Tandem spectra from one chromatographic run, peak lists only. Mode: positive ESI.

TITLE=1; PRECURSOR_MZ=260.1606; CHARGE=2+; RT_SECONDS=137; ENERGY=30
mz         Int.
---------------------
84.081     289
86.096     1000
129.102    480
132.102    120
157.134    856
185.128    173
189.123    114
197.129    242
242.150    398
243.133    175

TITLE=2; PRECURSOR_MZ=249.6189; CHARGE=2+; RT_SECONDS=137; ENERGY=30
mz         Int.
---------------------
70.065     152
72.081     224
86.096     1000
88.076     223
110.071    130
143.118    158
178.061    162
195.087    453
263.151    150
329.195    140

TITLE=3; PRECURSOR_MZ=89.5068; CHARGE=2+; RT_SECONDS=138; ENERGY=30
mz         Int.
---------------------
42.034     167
44.049     82
68.993     106
77.999     1000
82.997     149
87.004     688
87.506     47
89.507     49
113.964    577
131.974    65

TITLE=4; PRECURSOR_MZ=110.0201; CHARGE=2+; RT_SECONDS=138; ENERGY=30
mz         Int.
---------------------
68.993     80
77.999     1000
78.500     50
87.004     787
87.505     40
88.004     35
89.507     413
98.512     257
113.964    360
131.974    82

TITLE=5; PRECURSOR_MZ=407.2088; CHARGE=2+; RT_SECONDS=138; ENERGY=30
mz         Int.
---------------------
133.061    575
173.055    323
187.108    259
244.129    300
244.166    227
414.235    1000
512.211    266
542.292    789
543.296    192
652.306    304

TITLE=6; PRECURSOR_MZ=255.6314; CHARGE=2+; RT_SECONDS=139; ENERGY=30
mz         Int.
---------------------
69.033     238
70.065     1000
85.028     196
86.096     299
110.071    264
116.071    762
127.039    248
166.061    260
234.123    229
251.150    417

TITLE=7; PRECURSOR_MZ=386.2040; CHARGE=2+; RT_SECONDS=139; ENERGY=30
mz         Int.
---------------------
101.071    1000
129.066    382
129.103    258
169.133    528
212.103    455
244.165    269
283.177    255
301.188    287
528.313    228
643.341    404

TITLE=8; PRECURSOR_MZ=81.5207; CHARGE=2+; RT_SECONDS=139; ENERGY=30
mz         Int.
---------------------
42.034     184
49.499     197
53.039     127
56.965     348
58.505     669
61.007     233
67.510     524
70.013     916
79.018     1000
88.023     142

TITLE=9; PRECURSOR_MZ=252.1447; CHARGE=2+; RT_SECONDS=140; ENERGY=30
mz         Int.
---------------------
70.065     107
84.081     197
86.096     1000
110.071    130
129.102    259
132.102    157
182.081    119
186.122    88
187.071    62
240.135    74

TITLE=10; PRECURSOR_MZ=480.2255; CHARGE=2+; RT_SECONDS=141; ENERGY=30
mz         Int.
---------------------
101.071    619
129.066    373
129.102    422
173.056    339
244.094    180
294.653    355
299.171    437
414.199    261
588.299    1000
589.302    236

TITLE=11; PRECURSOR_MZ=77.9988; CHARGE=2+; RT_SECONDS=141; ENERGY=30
mz         Int.
---------------------
47.564     358
53.100     373
68.787     329
72.937     368
77.999     625
87.004     1000
113.964    518
130.570    321
148.112    352
154.750    316

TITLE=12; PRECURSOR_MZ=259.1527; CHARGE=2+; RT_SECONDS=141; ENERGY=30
mz         Int.
---------------------
69.070     110
84.044     111
84.081     235
86.097     486
102.055    298
129.102    1000
173.091    237
186.124    272
235.870    99
428.249    101

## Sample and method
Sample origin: Lacticaseibacillus casei
Acquired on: Thermo Orbitrap Exploris 120
Sample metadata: dose: 1.5 mM; method: positive ion mode, reversed phase; time: 2 hours; material: bacterial cells; medium: MRS; genotype: wild type; treatment: hydrogen peroxide oxidative stress
Study: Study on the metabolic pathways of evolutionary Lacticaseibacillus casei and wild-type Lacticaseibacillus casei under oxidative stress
